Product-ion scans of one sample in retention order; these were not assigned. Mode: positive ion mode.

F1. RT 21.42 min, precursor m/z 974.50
BEGIN PEAKS
967.6132: 100
963.4825: 92
952.3892: 67
491.3239: 47
969.5872: 46
957.6276: 46
531.3466: 46
965.4615: 45
962.9592: 44
505.3185: 41
521.2260: 41
955.6115: 40
964.5842: 39
970.5623: 39
964.6726: 38
513.3035: 37
972.9213: 37
959.5652: 37
528.2407: 36
525.3144: 36
503.3160: 36
527.3187: 35
968.6581: 34
950.5660: 33
507.3084: 32
741.5082: 32
951.6655: 32
565.2528: 32
739.5161: 31
969.4263: 31
952.6288: 31
960.5758: 30
569.3102: 29
965.6252: 29
962.5235: 29
END PEAKS

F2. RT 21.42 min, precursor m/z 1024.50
BEGIN PEAKS
569.3101: 100
557.3530: 70
739.5093: 68
1015.7358: 66
543.2863: 63
1014.6132: 62
1011.6932: 60
553.3317: 60
529.3154: 57
575.3750: 56
1019.6282: 56
1012.6849: 56
1005.6282: 55
1000.6981: 53
567.2875: 52
589.2559: 49
1006.6713: 49
1017.6266: 47
1017.5536: 47
1022.5070: 47
1011.6134: 47
1003.9463: 47
1013.6668: 45
547.3379: 45
1022.6543: 44
1021.5060: 44
1008.6255: 44
1006.5101: 44
1003.6589: 43
1016.6713: 42
1001.5588: 42
1015.5434: 41
1020.7911: 41
1005.6773: 40
571.3206: 39
533.3447: 39
END PEAKS

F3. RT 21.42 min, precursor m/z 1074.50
BEGIN PEAKS
1066.6311: 100
739.5212: 73
1067.6783: 67
1063.7244: 67
1060.6938: 63
1064.6986: 62
597.3297: 59
1059.6138: 57
1063.6282: 57
1059.6737: 50
1060.5682: 48
1055.7373: 48
1051.7161: 47
595.3265: 46
1053.7703: 46
571.3253: 45
1054.6807: 45
1053.6111: 45
1065.6012: 43
1053.0302: 43
575.3658: 42
1060.0580: 42
547.3301: 41
1061.6122: 40
1057.6434: 38
1070.7439: 38
619.3206: 36
1069.7194: 35
613.3057: 34
1068.7134: 33
1069.5901: 33
741.5131: 33
1055.6301: 33
1057.5706: 33
END PEAKS

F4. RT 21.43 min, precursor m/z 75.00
BEGIN PEAKS
59.0497: 100
53.0018: 17
69.0451: 13
61.0293: 11
60.0491: 10
70.0656: 6
53.0394: 5
72.0449: 4
51.0225: 4
55.0527: 4
60.0816: 4
72.0807: 3
65.0391: 3
58.0292: 3
56.0501: 3
73.0658: 2
END PEAKS

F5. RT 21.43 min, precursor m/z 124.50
BEGIN PEAKS
118.0863: 100
59.0495: 81
65.0395: 49
58.0664: 39
121.0291: 32
122.0969: 28
108.0823: 25
72.0822: 24
73.0641: 23
77.0397: 19
93.0600: 17
59.0725: 16
105.0699: 16
91.0568: 15
120.0810: 15
69.0709: 13
109.0106: 12
53.0392: 11
93.0342: 11
121.0884: 11
79.0540: 11
80.0503: 10
114.0950: 10
103.0542: 9
117.0661: 9
55.0562: 9
106.0661: 8
94.0506: 8
112.8968: 8
107.0801: 7
115.0547: 7
78.0388: 7
51.0233: 7
61.0651: 7
81.0433: 6
119.0908: 6
END PEAKS

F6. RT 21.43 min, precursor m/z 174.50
BEGIN PEAKS
158.1531: 100
149.0224: 32
135.0996: 15
162.1195: 14
170.0948: 12
102.0886: 12
133.0990: 12
135.0431: 11
57.0695: 11
156.0830: 11
93.0635: 10
132.0850: 10
158.0995: 9
91.0544: 9
159.1583: 9
157.0874: 9
147.0959: 8
171.1523: 8
77.0365: 8
152.1428: 7
172.0966: 7
130.0641: 7
153.1249: 7
127.0535: 7
79.0533: 7
151.0586: 6
161.0992: 6
121.0292: 6
164.1367: 6
65.0375: 6
163.1184: 6
55.0538: 6
69.0686: 6
153.0850: 6
89.0614: 6
107.0848: 6
END PEAKS

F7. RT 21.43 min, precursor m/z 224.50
BEGIN PEAKS
149.0222: 100
205.1570: 82
220.1798: 34
217.1080: 24
145.0984: 23
93.0684: 21
207.1639: 20
91.0523: 19
175.1456: 18
219.1734: 17
135.1131: 16
95.0851: 16
203.1383: 16
160.0897: 15
67.0530: 15
107.0856: 15
119.0846: 15
133.0997: 15
129.0679: 14
79.0527: 13
111.1152: 13
159.0633: 13
55.0527: 13
221.1839: 13
213.1260: 12
177.1248: 12
115.0561: 12
141.0052: 12
81.0679: 12
205.1009: 12
163.1441: 11
161.1304: 11
69.0695: 11
149.0961: 11
109.0995: 11
150.0251: 10
END PEAKS

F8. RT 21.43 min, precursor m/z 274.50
BEGIN PEAKS
149.0230: 100
150.0260: 14
256.2660: 10
205.0849: 6
121.0288: 4
57.0688: 4
270.2779: 4
256.3008: 3
67.0536: 3
81.0688: 3
95.0837: 2
249.1828: 2
257.2664: 2
135.1178: 2
263.2370: 2
END PEAKS

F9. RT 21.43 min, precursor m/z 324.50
BEGIN PEAKS
313.2744: 100
309.2446: 46
151.0982: 27
239.2350: 24
314.2780: 22
304.3005: 21
319.2822: 18
147.0815: 17
311.2928: 16
310.2477: 15
95.0858: 15
291.2364: 15
307.2397: 15
57.0707: 14
321.3186: 14
81.0698: 14
123.1170: 12
133.1020: 11
69.0699: 11
249.1842: 10
263.2408: 10
292.2367: 10
171.1177: 9
301.1327: 9
311.1636: 9
174.9919: 9
253.2176: 9
199.1664: 9
191.1786: 8
89.0604: 8
301.2057: 8
317.2462: 8
111.1169: 8
135.1163: 8
112.8953: 8
71.0858: 8
END PEAKS

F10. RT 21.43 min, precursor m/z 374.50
BEGIN PEAKS
338.3429: 100
149.0241: 51
195.1226: 43
339.3412: 32
359.2885: 24
133.0876: 21
321.3143: 14
355.0757: 14
363.3023: 13
89.0594: 13
151.0988: 13
341.2571: 12
371.2595: 11
129.0546: 10
353.2723: 10
355.2747: 10
357.2792: 10
369.3977: 10
365.1649: 9
368.3894: 9
135.1178: 9
368.3279: 9
365.2932: 9
370.3345: 9
371.3048: 9
345.2867: 8
335.2945: 8
57.0698: 8
181.0494: 8
339.2919: 8
121.1031: 8
331.2704: 8
196.1242: 8
337.2762: 8
371.1151: 7
303.3067: 7
END PEAKS

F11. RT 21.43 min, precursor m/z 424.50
BEGIN PEAKS
403.3266: 100
415.3382: 91
421.3394: 79
239.1493: 76
405.3371: 75
385.3108: 72
417.3369: 57
404.3296: 38
387.3265: 37
389.3261: 34
377.3416: 32
416.3081: 32
133.0876: 32
401.3288: 31
361.3083: 31
407.3320: 28
419.3311: 26
375.3291: 26
422.3432: 25
386.3129: 24
397.3170: 20
406.3414: 20
413.3364: 20
411.3269: 19
409.3115: 19
418.3398: 19
185.0802: 17
373.3101: 17
129.0186: 15
371.2951: 15
391.3128: 14
359.2921: 14
391.3512: 14
267.2256: 14
379.3262: 13
279.2334: 13
END PEAKS

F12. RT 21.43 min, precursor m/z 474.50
BEGIN PEAKS
431.3508: 100
449.3602: 99
459.3023: 82
417.3538: 82
463.3399: 76
447.3459: 68
467.3734: 67
403.3561: 64
415.3532: 61
435.3516: 60
433.3627: 58
405.3620: 57
465.3601: 54
429.3383: 52
413.3376: 52
281.2457: 51
401.3393: 45
455.3478: 44
445.3300: 43
457.3613: 42
461.3289: 42
419.3472: 41
389.3390: 41
283.1748: 40
441.3567: 40
450.3646: 40
279.2303: 39
451.3507: 37
469.3598: 35
432.3521: 34
439.3540: 33
437.3397: 33
464.3485: 32
468.3744: 31
391.3519: 30
427.3197: 30
END PEAKS

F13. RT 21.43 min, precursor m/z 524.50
BEGIN PEAKS
505.3277: 100
503.3152: 81
501.3901: 78
507.3438: 72
515.3706: 70
509.3760: 58
519.3992: 56
475.3777: 54
513.3533: 54
493.3871: 50
517.3858: 44
503.4033: 44
506.3322: 39
491.3717: 35
508.3505: 35
502.3925: 33
473.3611: 30
504.3202: 29
457.3653: 28
499.3741: 27
279.2302: 27
510.3820: 26
281.0492: 26
520.4044: 24
516.3708: 23
249.1845: 23
504.4110: 22
521.4166: 22
483.3799: 21
485.3937: 21
511.3388: 21
339.2515: 21
476.3807: 21
277.2155: 19
487.3759: 19
405.2993: 18
END PEAKS

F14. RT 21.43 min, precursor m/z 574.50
BEGIN PEAKS
559.3882: 100
557.3693: 86
550.6293: 80
551.3694: 64
561.4099: 43
560.3939: 42
551.6342: 38
552.4138: 36
558.3753: 36
555.3497: 34
571.3359: 29
553.4090: 27
569.3047: 25
519.4095: 22
563.3381: 18
563.4307: 18
517.3907: 16
570.4538: 16
556.3509: 14
537.4186: 14
562.4174: 14
567.2884: 14
535.4086: 14
571.4399: 13
501.3972: 12
564.3547: 12
569.4247: 11
570.3128: 11
545.4197: 10
554.4185: 10
553.3283: 9
572.3380: 9
550.3588: 9
279.2308: 8
539.4252: 8
END PEAKS

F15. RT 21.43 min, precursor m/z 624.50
BEGIN PEAKS
617.4012: 100
603.4134: 91
619.4055: 90
610.1882: 90
611.3453: 89
621.4135: 87
609.4534: 83
601.3900: 82
613.3248: 70
614.4819: 69
607.4443: 68
355.0699: 67
615.4612: 60
620.4362: 58
605.4380: 57
615.3531: 52
591.4597: 49
608.4319: 48
612.1794: 47
611.1888: 46
618.3901: 44
613.4434: 40
602.3972: 40
614.3420: 38
573.4510: 35
607.3717: 33
616.1766: 32
606.4414: 30
589.4499: 30
605.3893: 29
600.4341: 29
604.4270: 29
610.4641: 28
603.5370: 26
END PEAKS

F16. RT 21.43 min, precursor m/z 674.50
BEGIN PEAKS
184.0732: 100
663.4345: 61
651.4534: 46
661.4017: 45
665.4226: 36
664.4248: 32
659.4103: 31
658.5005: 24
657.3924: 22
662.4141: 20
650.4455: 19
653.4246: 18
667.4152: 17
660.4174: 15
669.3906: 15
666.4448: 14
671.4172: 14
652.4564: 14
616.1668: 12
659.4916: 10
656.4514: 10
654.4507: 10
655.4091: 9
607.3903: 9
658.3949: 9
651.2606: 9
429.0861: 8
672.4280: 8
670.4106: 7
669.4641: 7
663.3355: 6
653.2994: 6
END PEAKS

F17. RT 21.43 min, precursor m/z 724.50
BEGIN PEAKS
184.0720: 100
701.5574: 96
702.5598: 52
703.5690: 43
704.5756: 17
185.0757: 12
680.4468: 11
705.5761: 6
707.5009: 6
701.4274: 5
682.4553: 5
664.4592: 5
705.4666: 5
709.4384: 5
715.5645: 5
721.4510: 4
716.5416: 4
722.4974: 4
681.4535: 4
717.5754: 4
703.4212: 4
713.5029: 4
540.4699: 4
719.5628: 3
702.4044: 3
715.4514: 3
717.4482: 3
720.5011: 3
716.4521: 3
706.4851: 2
704.4218: 2
707.3850: 2
665.4570: 2
712.4932: 2
706.5512: 2
END PEAKS

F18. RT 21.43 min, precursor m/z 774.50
BEGIN PEAKS
772.5757: 100
767.5402: 90
184.0729: 61
768.5437: 52
756.5516: 45
751.5710: 37
769.5325: 35
757.5419: 34
753.5174: 27
758.5544: 24
754.5236: 24
760.5763: 23
752.5546: 22
770.5206: 21
759.5234: 20
761.5546: 18
771.5154: 17
708.4697: 15
759.2322: 13
755.5492: 13
709.4676: 12
739.5373: 10
758.2150: 10
723.5403: 10
752.4810: 9
765.4988: 8
762.5502: 8
END PEAKS

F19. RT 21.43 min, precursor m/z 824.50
BEGIN PEAKS
818.5101: 100
819.5071: 88
804.5571: 63
812.5145: 63
806.5580: 63
815.5433: 62
803.5495: 54
802.5390: 48
814.5607: 47
184.0729: 46
807.5516: 39
817.5590: 37
801.5161: 37
811.4936: 35
809.5518: 34
813.4941: 33
822.5343: 30
808.5723: 30
759.4284: 27
821.5029: 27
820.5240: 25
816.5578: 24
800.5807: 23
549.4907: 20
805.5574: 20
811.5479: 20
810.5189: 19
739.5120: 17
552.5336: 17
810.6035: 17
821.5781: 16
END PEAKS

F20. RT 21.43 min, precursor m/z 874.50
BEGIN PEAKS
603.5322: 100
599.5010: 94
627.5347: 71
857.5366: 67
859.5299: 60
863.5582: 59
600.5119: 57
604.5339: 54
866.5317: 41
853.5211: 38
871.5323: 38
870.5729: 36
851.5134: 36
856.5739: 34
855.5679: 34
867.6020: 33
577.5157: 33
854.5226: 33
872.5489: 33
623.5093: 31
575.5026: 31
855.4567: 31
870.4771: 30
868.5394: 30
739.5272: 29
861.5291: 28
854.5815: 27
865.5540: 26
628.5388: 26
852.5380: 26
858.5328: 25
856.4997: 25
864.5416: 24
576.5006: 22
860.5494: 22
869.5658: 21
END PEAKS

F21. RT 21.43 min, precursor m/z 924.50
BEGIN PEAKS
901.5048: 100
627.5308: 91
902.5124: 83
909.5378: 51
924.5105: 48
914.4897: 46
919.4543: 44
922.0132: 43
905.6155: 42
904.5721: 36
628.5345: 35
913.5714: 34
921.5067: 34
915.5977: 32
887.5706: 31
907.5417: 30
905.5105: 30
900.5690: 28
915.4125: 28
625.5172: 26
901.5959: 25
739.5162: 24
911.5165: 24
912.4745: 23
920.7358: 22
912.6097: 22
903.4914: 21
529.2717: 20
908.2743: 20
904.9520: 20
916.5807: 20
908.5126: 19
502.3062: 19
513.3495: 19
918.5536: 18
497.2872: 18
END PEAKS

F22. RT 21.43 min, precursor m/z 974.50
BEGIN PEAKS
963.4702: 100
509.3690: 70
965.4817: 57
532.3498: 54
962.5680: 52
489.3523: 52
950.6156: 52
513.3531: 50
971.6328: 48
952.6689: 46
491.3196: 46
547.3380: 45
951.5798: 45
966.4760: 43
505.3236: 43
964.6285: 40
959.4332: 39
530.3190: 39
517.2648: 38
513.2928: 38
533.3228: 38
958.6707: 38
964.4703: 36
959.5610: 36
529.2678: 35
515.3719: 35
963.7081: 35
970.4557: 35
957.5547: 35
966.6330: 33
527.2963: 33
523.2739: 33
969.6897: 32
967.6706: 32
END PEAKS

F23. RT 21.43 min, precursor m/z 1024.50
BEGIN PEAKS
1017.6658: 100
1019.6708: 81
569.3085: 77
739.5345: 74
1018.5941: 71
1015.6705: 67
547.3287: 66
555.3328: 62
567.2839: 60
1019.5679: 59
1002.6022: 57
543.2894: 56
541.2667: 56
1007.6141: 53
1009.6293: 53
1014.6611: 52
585.3047: 50
1002.7198: 49
579.2272: 49
571.2982: 49
544.3035: 46
1021.6194: 46
1006.6671: 46
1003.6447: 46
1006.5037: 46
551.3129: 45
576.3942: 45
1013.6929: 42
507.3402: 41
573.3630: 40
1010.8240: 40
563.2917: 40
587.3038: 39
545.3146: 39
577.3446: 39
1021.4356: 38
END PEAKS

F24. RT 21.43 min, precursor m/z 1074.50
BEGIN PEAKS
1068.6047: 100
1071.5778: 95
1061.7012: 81
1054.5626: 71
1067.6716: 66
1058.6603: 64
1063.5789: 56
739.5129: 55
1055.6171: 54
1063.6854: 53
1049.5978: 52
613.3302: 52
1057.9124: 51
1064.6591: 49
1062.7010: 49
1056.3082: 48
1071.6803: 45
1057.7050: 45
1069.7384: 43
1067.6056: 43
1066.8085: 43
1059.7600: 41
740.5199: 41
615.3205: 40
1058.4518: 39
1060.6901: 38
635.3090: 38
1053.5206: 37
569.3086: 36
1056.6777: 36
1052.7476: 35
587.3128: 35
614.3262: 34
1066.5167: 34
1063.2356: 34
END PEAKS

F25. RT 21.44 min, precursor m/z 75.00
BEGIN PEAKS
59.0501: 100
53.0027: 18
69.0460: 11
61.0293: 7
53.0395: 5
60.0451: 4
55.0543: 4
70.0668: 3
56.0508: 3
72.0806: 2
67.0566: 2
END PEAKS

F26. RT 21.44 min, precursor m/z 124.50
BEGIN PEAKS
59.0501: 100
118.0863: 72
65.0398: 36
73.0664: 35
121.0258: 33
122.0961: 31
108.0822: 21
107.0742: 19
79.0539: 18
72.0832: 17
91.0554: 15
119.0869: 15
77.0389: 15
58.0670: 15
118.0532: 15
103.0567: 13
106.0670: 12
93.0572: 12
59.0730: 11
92.0552: 11
55.0547: 10
89.0644: 10
121.0889: 9
93.0346: 9
82.0649: 9
109.0641: 8
81.0699: 8
120.0877: 7
60.0485: 7
114.0929: 7
110.0636: 7
93.0728: 7
109.0115: 7
66.0455: 6
67.0542: 6
94.0654: 6
END PEAKS

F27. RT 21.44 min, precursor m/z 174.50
BEGIN PEAKS
158.1528: 100
149.0218: 41
121.0997: 16
135.1024: 16
159.1557: 16
102.0893: 13
170.0945: 11
162.1163: 11
91.0533: 10
67.0536: 10
93.0674: 10
57.0689: 10
157.0917: 9
133.0636: 9
95.0832: 9
107.0808: 8
172.0983: 8
65.0379: 8
59.0483: 8
152.1357: 7
105.0697: 7
165.0774: 7
145.0644: 7
112.8919: 7
119.0863: 7
160.1133: 7
135.0458: 7
81.0677: 7
169.0868: 6
77.0365: 6
69.0693: 6
143.0722: 6
134.0971: 6
115.0511: 6
158.0981: 6
89.0597: 6
END PEAKS

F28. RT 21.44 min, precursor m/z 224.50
BEGIN PEAKS
205.1586: 100
149.0236: 83
220.1837: 41
93.0686: 27
163.1455: 24
135.1137: 22
203.1458: 21
145.1020: 20
121.0986: 19
91.0538: 19
219.1761: 19
159.0648: 19
129.0719: 19
217.1082: 19
206.1600: 18
207.1712: 18
81.0692: 17
135.0798: 17
67.0536: 17
133.1007: 16
73.0646: 16
105.0697: 14
131.0849: 14
119.0851: 14
95.0835: 14
173.0882: 13
177.0528: 13
177.1294: 12
189.1612: 12
144.0808: 12
149.0956: 12
79.0536: 12
141.0001: 11
117.0703: 11
147.0787: 11
155.0722: 10
END PEAKS

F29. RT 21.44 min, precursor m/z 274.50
BEGIN PEAKS
149.0225: 100
150.0251: 13
256.2652: 12
270.2771: 6
205.0841: 6
95.0849: 5
81.0687: 4
57.0686: 3
121.0274: 3
121.0994: 3
67.0534: 3
109.0998: 3
263.2345: 3
245.2257: 3
201.0458: 3
257.2646: 3
135.1156: 2
251.1995: 2
119.0838: 2
133.1002: 2
107.0837: 2
END PEAKS

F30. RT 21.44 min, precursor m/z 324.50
BEGIN PEAKS
313.2755: 100
309.2476: 32
239.2376: 26
314.2784: 22
57.0704: 19
151.0978: 18
304.3039: 16
71.0859: 12
95.0872: 12
147.0814: 11
281.2471: 11
257.2500: 10
310.2491: 10
81.0700: 10
277.2075: 10
123.1202: 9
69.0697: 9
245.2268: 9
319.2819: 8
311.1664: 8
291.2339: 8
315.2757: 8
307.2644: 8
97.1014: 8
305.3058: 7
301.1327: 7
312.3563: 7
109.1031: 7
317.1226: 7
287.2221: 7
137.1321: 7
173.1403: 7
133.1002: 7
135.1153: 7
253.2193: 7
83.0845: 6
END PEAKS

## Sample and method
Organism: Homo sapiens
Instrument: TripleTOF 5600+
Study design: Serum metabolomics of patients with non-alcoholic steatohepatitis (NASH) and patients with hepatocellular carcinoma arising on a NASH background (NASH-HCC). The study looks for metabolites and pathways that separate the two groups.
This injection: method: SWATH positive mode; clinical group: NASH with hepatocellular carcinoma; material: serum
Title: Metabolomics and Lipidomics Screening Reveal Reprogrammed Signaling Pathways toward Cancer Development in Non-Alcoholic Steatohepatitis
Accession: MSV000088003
